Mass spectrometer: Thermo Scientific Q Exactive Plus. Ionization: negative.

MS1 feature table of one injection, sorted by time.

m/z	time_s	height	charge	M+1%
258.1460	59	1.0e5	-	-
277.0865	59	6.8e5	-	-
135.0453	59	1.9e5	-	-
244.1304	59	1.8e5	-	-
218.0129	59	1.0e5	-	-
253.1196	59	8.8e4	-	-
147.0663	60	3.0e5	-	-
326.1247	60	2.8e5	-	-
160.0074	60	1.7e5	-	-
227.1402	60	1.0e5	-	-
225.0882	61	1.1e6	1	12
187.1089	62	4.2e5	1	10
167.0350	62	1.0e5	-	-
344.1353	62	8.9e4	-	-
96.9696	63	2.2e5	-	-
207.0875	63	8.8e4	-	-
158.9786	64	3.1e5	1	13
190.9286	68	2.1e5	-	-
207.9314	69	2.8e5	-	-
198.9365	69	3.7e5	-	-
105.0193	70	1.1e5	-	-
146.9661	71	2.4e5	-	-
146.9387	72	1.3e5	-	-
235.9263	73	2.7e5	1	5
351.1299	75	1.0e6	-	-
247.0574	75	1.5e5	-	-
369.1041	76	7.9e5	-	-
549.1679	76	5.7e5	1	19
139.0513	76	4.9e5	-	-
265.0931	76	3.4e5	-	-
173.0569	76	3.3e5	-	-
459.1360	76	2.3e5	-	-
187.0362	76	1.9e5	-	-
304.1041	76	1.9e5	-	-
318.0944	76	1.8e5	-	-
341.1092	76	1.6e5	-	-
250.0935	76	1.2e5	-	-
163.0613	77	1.1e6	-	-
372.1048	77	9.9e5	1	12
116.0717	77	9.9e5	-	-
229.0830	77	9.1e5	-	-
85.0295	77	9.0e5	-	-
322.0967	77	8.9e5	1	32
177.0406	77	8.6e5	-	-
419.1307	77	8.2e5	1	29
200.0566	77	8.2e5	-	-
187.0726	77	7.8e5	-	-
231.0987	77	7.7e5	-	-
116.0353	77	7.7e5	-	-
769.2844	77	7.7e5	1	45
145.0144	77	7.4e5	-	-
119.0347	77	7.3e5	-	-
365.0728	77	6.8e5	-	-
292.1041	77	6.4e5	-	-
378.1045	77	6.3e5	-	-
279.1079	77	6.3e5	-	-
186.0408	77	6.2e5	-	-
530.1988	77	5.9e5	-	-
204.0514	77	5.8e5	-	-
643.2566	77	5.6e5	1	25
155.0099	77	5.6e5	-	-
295.0672	77	5.6e5	-	-
560.2204	77	5.6e5	-	-
152.0232	77	5.5e5	-	-
503.1619	77	5.4e5	1	35
799.3322	77	5.3e5	1	36
347.1098	77	5.3e5	-	-
280.0689	77	5.2e5	-	-
204.0878	77	5.1e5	-	-
435.1275	77	5.1e5	1	19
615.2616	77	5.0e5	-	-
405.1151	77	4.9e5	-	-
574.1993	77	4.7e5	-	-
711.2200	77	4.6e5	-	-
420.1626	77	4.4e5	-	-
723.2567	77	4.4e5	1	36
235.0460	77	4.3e5	-	-
207.0512	77	4.3e5	-	-
269.0703	77	4.2e5	-	-
377.1205	77	4.2e5	-	-
216.0514	77	4.1e5	-	-
173.0092	77	4.1e5	-	-
429.1251	77	4.1e5	-	-
114.0560	77	4.0e5	-	-
238.0722	77	4.0e5	-	-
108.0203	77	4.0e5	-	-
545.1720	77	3.9e5	-	-
430.1580	77	3.8e5	-	-
885.3607	77	3.8e5	-	-
534.1574	77	3.8e5	-	-
248.0236	77	3.8e5	-	-
185.0932	77	3.7e5	-	-
217.0830	77	3.7e5	-	-
202.0723	77	3.6e5	-	-
156.0303	77	3.5e5	-	-
116.0539	77	3.5e5	-	-
722.2527	77	3.5e5	-	-
275.0889	77	3.4e5	-	-
285.0842	77	3.3e5	-	-
192.0337	77	3.2e5	-	-
533.1738	77	3.1e5	-	-
321.1193	77	3.1e5	-	-
138.0196	77	3.0e5	-	-
438.1252	77	3.0e5	-	-
218.0671	77	2.9e5	-	-
261.0730	77	2.9e5	-	-
245.0780	77	2.9e5	-	-
665.2144	77	2.8e5	-	-
159.0300	77	2.8e5	-	-
373.1366	77	2.8e5	-	-
242.1149	77	2.8e5	-	-
660.2353	77	2.7e5	-	-
318.1307	77	2.7e5	-	-
172.0617	77	2.6e5	-	-
112.0404	77	2.6e5	-	-
175.0721	77	2.6e5	-	-
332.1099	77	2.4e5	-	-
242.0783	77	2.4e5	-	-
233.0668	77	2.3e5	-	-
150.0397	77	2.3e5	-	-
444.1370	77	2.2e5	-	-
163.0249	77	2.2e5	-	-
237.0618	77	2.2e5	-	-
143.0348	77	2.1e5	-	-
233.0240	77	2.1e5	-	-
310.0967	77	2.1e5	-	-
265.0568	77	2.1e5	-	-
300.0840	77	2.1e5	-	-
234.0620	77	2.0e5	-	-
92.0253	77	2.0e5	-	-
330.9419	77	1.9e5	-	-
288.1203	77	1.9e5	-	-
316.1150	77	1.9e5	-	-
280.0500	77	1.8e5	-	-
204.0336	77	1.8e5	-	-
251.0776	77	1.8e5	-	-
216.0879	77	1.8e5	-	-
190.0181	77	1.7e5	-	-
162.0397	77	1.7e5	-	-
173.0457	77	1.7e5	-	-
319.1149	77	1.7e5	-	-
299.0998	77	1.6e5	-	-
248.1141	77	1.6e5	-	-
236.0779	77	1.6e5	-	-
592.1808	77	1.6e5	-	-
358.1261	77	1.5e5	-	-
171.0776	77	1.5e5	-	-
171.0300	77	1.5e5	-	-
219.0512	77	1.4e5	-	-
276.1090	77	1.4e5	-	-
305.0185	77	1.3e5	-	-
343.1253	77	1.3e5	-	-
311.0991	77	1.3e5	-	-
474.1077	77	1.3e5	-	-
185.0569	77	1.3e5	-	-
577.1985	77	1.3e5	-	-
355.0887	77	1.3e5	-	-
158.0459	77	1.2e5	-	-
247.0937	77	1.2e5	-	-
202.0360	77	1.2e5	-	-
357.1050	77	1.2e5	-	-
262.0933	77	1.2e5	-	-
259.0571	77	1.1e5	-	-
221.0304	77	1.1e5	-	-
248.0778	77	1.1e5	-	-
249.0620	77	1.1e5	-	-
360.1418	77	1.1e5	-	-
94.0298	77	1.1e5	-	-
257.1145	77	1.1e5	-	-
332.1465	77	9.5e4	-	-
280.1038	77	9.2e4	-	-
263.0774	77	9.0e4	-	-
98.0247	77	8.8e4	-	-
272.0780	77	8.5e4	-	-
243.0987	77	1.1e6	1	14
201.0519	77	3.3e5	-	-
513.1445	77	1.5e5	-	-
283.1037	77	1.3e5	-	-
119.0365	78	9.8e5	-	-
237.0981	78	2.2e5	-	-
373.2094	78	1.9e5	-	-
117.0556	78	9.3e4	-	-
276.0728	78	8.6e4	-	-
588.2148	79	9.8e5	1	23
432.1260	79	9.7e4	-	-
144.0667	80	3.6e5	-	-
170.0460	80	2.8e5	-	-
173.0820	80	2.2e5	-	-
222.9919	80	1.9e5	-	-
217.1195	80	1.6e5	-	-
195.0334	80	1.6e5	-	-
943.3881	80	1.4e5	-	-
287.1363	80	1.2e5	-	-
214.0221	80	1.0e5	-	-
403.1472	81	6.6e5	1	17
221.0669	81	4.5e5	-	-
320.0625	81	3.1e5	-	-
306.0581	81	3.0e5	-	-
286.1046	81	2.5e5	-	-
331.0972	81	1.1e5	-	-
361.1408	81	1.1e6	1	21
231.1351	81	8.2e5	-	-
225.0882	81	6.9e5	1	11
383.1224	81	5.5e5	1	21
399.0964	81	4.1e5	1	16
206.0493	81	3.5e5	-	-
163.0402	81	3.1e5	-	-
226.0722	81	3.0e5	-	-
645.2724	81	2.6e5	1	33
248.0542	81	2.2e5	-	-
408.2141	81	2.2e5	1	29
559.2242	81	2.1e5	-	-
596.1340	81	2.0e5	-	-
342.1196	81	1.8e5	-	-
360.1300	81	1.7e5	-	-
119.0502	81	1.4e5	-	-
264.0281	81	1.4e5	-	-
181.0636	81	1.3e5	-	-
625.2457	81	1.3e5	1	29
283.0785	81	1.2e5	-	-
379.1722	81	1.2e5	-	-
230.1035	81	1.2e5	-	-
93.0345	81	1.1e5	-	-
589.2883	81	1.1e5	-	-
327.1308	81	1.0e5	-	-
201.1246	81	9.5e4	-	-
325.1142	81	8.8e4	-	-
461.0651	81	8.7e4	-	-
631.2930	81	8.7e4	-	-
179.0213	81	8.6e4	-	-
203.1039	82	9.2e5	1	10
285.0729	82	9.1e5	1	14
742.2776	82	8.0e5	1	29
340.1402	82	7.7e5	1	17
230.0671	82	5.3e5	-	-
360.1049	82	3.9e5	-	-
211.1089	82	1.6e5	-	-
325.9971	82	1.4e5	-	-
389.1206	82	1.3e5	-	-
274.1047	82	1.2e5	-	-
603.2620	82	1.0e5	-	-
334.0049	82	9.4e4	-	-
199.0725	82	8.9e4	-	-
223.0283	83	4.3e5	1	8
574.1989	83	2.8e5	-	-
335.0622	83	2.5e5	-	-
257.0781	83	2.0e5	-	-
270.1098	83	1.0e5	-	-
272.0889	83	9.8e4	-	-
327.0837	83	9.6e4	-	-
703.2409	83	9.3e4	-	-
174.0773	84	3.4e5	-	-
439.1393	84	3.2e5	-	-
201.0882	84	3.1e5	-	-
304.1515	84	1.1e5	-	-
586.1988	84	1.0e5	-	-
495.1833	84	7.2e5	1	20
515.1621	84	4.0e5	1	19
88.0404	84	3.3e5	-	-
624.1993	84	2.8e5	1	23
331.1625	84	1.1e5	-	-
88.9880	85	8.4e5	-	-
230.1147	85	4.0e5	-	-
677.2148	85	2.6e5	1	24
219.0775	85	2.3e5	-	-
247.0396	85	1.1e5	-	-
284.1253	85	1.1e5	-	-
254.0707	86	2.2e5	-	-
231.0149	86	2.0e5	-	-
989.3954	86	2.0e5	-	-
117.0140	86	1.4e5	-	-
555.1202	86	1.2e5	1	27
343.0786	86	1.1e5	-	-
318.1671	86	9.6e4	-	-
179.0021	87	9.3e5	1	6
187.1089	87	8.8e5	1	7
679.2303	87	8.6e5	1	26
244.1304	87	4.9e5	1	11
157.0143	88	1.0e6	1	7
187.0250	88	1.1e5	-	-
332.0992	88	1.0e5	-	-
357.1416	88	9.2e4	-	-
99.0087	88	9.6e5	1	4
355.0995	88	4.6e5	1	10
400.1109	88	4.3e5	1	16
257.0281	88	2.7e5	-	-
479.1519	88	2.5e5	1	14
410.1305	88	2.1e5	-	-
310.0413	88	1.6e5	-	-
274.1411	88	1.5e5	-	-
288.9654	88	9.4e4	-	-
100.0404	89	8.8e5	1	4
186.0408	89	7.3e5	1	6
345.0940	89	6.1e5	1	18
302.0333	89	2.1e5	1	15
232.0827	89	1.9e5	-	-
373.0888	89	1.7e5	-	-
249.0365	89	1.6e5	-	-
432.1203	89	1.4e5	-	-
414.1154	89	1.4e5	-	-
340.0674	89	1.3e5	-	-
216.9442	89	1.3e5	-	-
290.0631	90	8.5e5	1	11
899.3770	90	3.4e5	1	41
192.9812	90	3.4e5	-	-
385.1000	90	1.4e5	1	15
246.0620	90	1.4e5	-	-
263.0442	90	1.1e5	-	-
218.0671	90	3.9e5	1	8
200.0565	90	2.6e5	-	-
162.0197	90	2.0e5	-	-
317.0990	90	1.5e5	-	-
288.1200	90	1.1e5	-	-
217.1194	91	3.8e5	-	-
424.1397	92	3.9e5	1	17
332.1464	92	2.4e5	1	14
185.0095	92	2.2e5	-	-
274.0934	92	8.9e4	-	-
237.0076	93	1.9e5	-	-
231.0987	93	5.3e5	1	8
157.0506	93	1.5e5	-	-
434.1780	94	1.7e5	-	-
474.1077	94	1.3e5	1	21
190.0181	95	3.2e5	-	-
308.1102	95	2.3e5	-	-
202.1087	95	2.2e5	1	10
207.0875	95	1.9e5	-	-
402.1630	95	1.0e5	-	-
781.3211	95	7.1e5	1	32
147.0663	95	5.0e5	-	-
355.1360	95	4.7e5	1	13
407.1672	95	1.4e5	1	30
91.9252	95	1.1e5	-	-
144.0667	96	9.5e5	1	5
188.0566	96	9.4e5	1	7
251.0525	96	2.2e5	1	11
844.3432	96	1.9e5	1	40
912.4464	96	1.6e5	1	40
283.0785	96	1.4e5	-	-
487.1669	96	1.3e5	1	25
276.0177	97	4.6e5	1	10
361.1070	97	4.1e5	1	15
491.1938	97	2.0e5	1	23
198.0748	97	2.0e5	-	-
369.1147	97	1.8e5	1	15
406.1046	97	1.4e5	1	18
317.0209	97	1.0e5	-	-
576.2830	97	9.3e4	1	31
216.0337	98	9.5e5	1	8
218.1035	98	8.6e5	1	10
205.0655	98	1.9e5	-	-
360.0986	98	9.9e4	-	-
153.0325	98	1.6e5	-	-
99.0452	98	1.2e5	-	-
345.1417	98	1.1e5	1	17
217.0290	98	1.0e5	-	-
266.0896	99	4.8e5	1	11
281.0992	99	3.6e5	1	10
284.0257	99	2.4e5	-	-
230.0129	99	1.6e5	-	-
301.1042	99	9.5e4	1	17
275.0101	100	9.0e4	-	-
213.0883	101	1.0e5	-	-
302.1359	102	1.3e5	-	-
235.0725	102	8.8e4	-	-
273.1458	103	6.6e5	1	13
194.0494	103	3.0e5	-	-
230.1148	103	1.2e5	-	-
186.0773	103	1.1e5	-	-
180.0529	104	8.1e5	1	6
182.0461	104	1.1e6	1	8
232.0828	104	1.4e5	1	11
213.1247	105	4.4e5	1	10
201.1247	105	1.2e5	-	-
170.0460	106	1.6e5	1	8
138.0197	106	1.4e5	1	6
163.0613	106	3.2e5	-	-
89.0245	107	1.1e6	-	-
145.0507	107	1.1e5	-	-
633.1885	108	2.6e5	1	26
96.9601	109	2.5e5	-	-
262.1298	109	1.4e5	1	13
219.0776	109	1.2e5	1	12
184.0617	109	8.5e4	-	-
491.1999	110	1.2e5	1	22
163.0613	111	9.5e5	1	6
167.0351	111	1.9e5	1	8
389.1680	113	9.0e4	1	22
478.1801	114	9.2e5	1	20
177.0406	114	1.2e5	-	-
432.1743	114	1.9e5	1	18
468.1514	114	1.2e5	1	19
487.1672	114	1.2e5	1	21
252.1469	115	1.5e5	1	14
147.0664	115	5.8e5	-	-
267.0737	115	4.2e5	-	-
160.0075	116	1.5e5	-	-
257.0782	116	1.4e5	1	11
320.0737	116	1.4e5	1	13
303.0836	116	1.2e5	1	12
